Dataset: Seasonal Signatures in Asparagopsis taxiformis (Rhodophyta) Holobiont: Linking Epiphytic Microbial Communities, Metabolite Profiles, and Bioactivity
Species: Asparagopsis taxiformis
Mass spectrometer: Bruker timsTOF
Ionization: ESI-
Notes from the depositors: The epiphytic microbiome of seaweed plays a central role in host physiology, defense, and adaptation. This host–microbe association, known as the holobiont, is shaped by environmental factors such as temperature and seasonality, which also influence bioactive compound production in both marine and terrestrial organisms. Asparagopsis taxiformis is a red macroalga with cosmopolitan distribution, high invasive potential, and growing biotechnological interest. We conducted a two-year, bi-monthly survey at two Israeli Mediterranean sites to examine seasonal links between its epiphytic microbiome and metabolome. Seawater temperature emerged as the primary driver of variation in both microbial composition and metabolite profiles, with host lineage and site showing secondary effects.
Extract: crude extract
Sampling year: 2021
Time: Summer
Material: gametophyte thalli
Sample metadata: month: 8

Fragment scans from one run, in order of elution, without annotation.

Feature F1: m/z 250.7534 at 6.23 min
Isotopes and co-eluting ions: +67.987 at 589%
peak_mz	I(rel) [%]
251.131	100

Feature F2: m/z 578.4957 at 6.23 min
peak_mz	I(rel) [%]
126.905	6
242.829	3
252.751	49
254.749	100
320.742	4
322.739	5

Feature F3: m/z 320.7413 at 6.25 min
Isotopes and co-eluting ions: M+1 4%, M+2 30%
peak_mz	I(rel) [%]
242.903	100
251.754	70

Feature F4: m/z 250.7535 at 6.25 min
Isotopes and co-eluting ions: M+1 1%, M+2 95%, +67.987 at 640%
peak_mz	I(rel) [%]
251.124	74
251.132	100

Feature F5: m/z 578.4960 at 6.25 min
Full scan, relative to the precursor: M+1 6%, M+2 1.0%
peak_mz	I(rel) [%]
126.905	7
242.831	7
252.752	56
254.750	100
320.742	4
322.740	6

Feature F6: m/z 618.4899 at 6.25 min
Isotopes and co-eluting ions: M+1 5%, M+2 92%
peak_mz	I(rel) [%]
126.905	100
238.835	6
240.832	5
248.755	7
250.754	60
252.750	23
252.834	5
254.752	5
284.742	11
286.741	12
288.738	5
296.742	18
298.740	45
300.738	12
318.742	12
320.743	7
322.738	3
330.743	8
332.741	7
366.732	8
368.728	4
378.729	3
412.676	3

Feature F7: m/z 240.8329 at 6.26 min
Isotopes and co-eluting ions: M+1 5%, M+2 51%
peak_mz	I(rel) [%]
241.144	84
241.219	100

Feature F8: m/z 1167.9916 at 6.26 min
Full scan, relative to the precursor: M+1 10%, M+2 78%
peak_mz	I(rel) [%]
182.825	5
252.753	7
316.747	7
318.744	13
320.742	13
322.743	7
568.505	14
569.507	3
570.504	62
571.502	5
572.502	100
574.500	71
576.497	17
672.408	7
674.406	19
676.409	19
678.404	7
1165.995	18
1167.991	32

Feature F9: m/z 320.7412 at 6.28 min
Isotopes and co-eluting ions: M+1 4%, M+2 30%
peak_mz	I(rel) [%]
118.997	59
176.146	100
220.896	68
238.140	61

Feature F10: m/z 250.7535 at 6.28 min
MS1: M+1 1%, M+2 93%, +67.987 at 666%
peak_mz	I(rel) [%]
251.131	100

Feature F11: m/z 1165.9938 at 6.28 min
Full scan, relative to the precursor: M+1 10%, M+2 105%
peak_mz	I(rel) [%]
138.871	4
250.755	4
254.751	3
316.749	6
318.745	24
320.742	17
568.506	45
570.504	84
572.501	100
573.502	8
574.500	28
574.533	3
576.496	8
618.490	3
670.419	5
672.410	12
674.409	23
676.410	10
1020.206	3
1163.987	8
1165.986	30

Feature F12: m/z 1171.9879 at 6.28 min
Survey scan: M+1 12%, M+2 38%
peak_mz	I(rel) [%]
250.753	8
318.742	15
320.744	18
322.741	8
570.503	25
572.504	89
573.510	6
574.500	100
575.502	7
576.497	53
576.581	8
578.499	10
618.490	13
674.414	16
676.334	6
676.408	17
678.406	17
722.397	6
1132.481	6
1169.995	38
1171.997	46
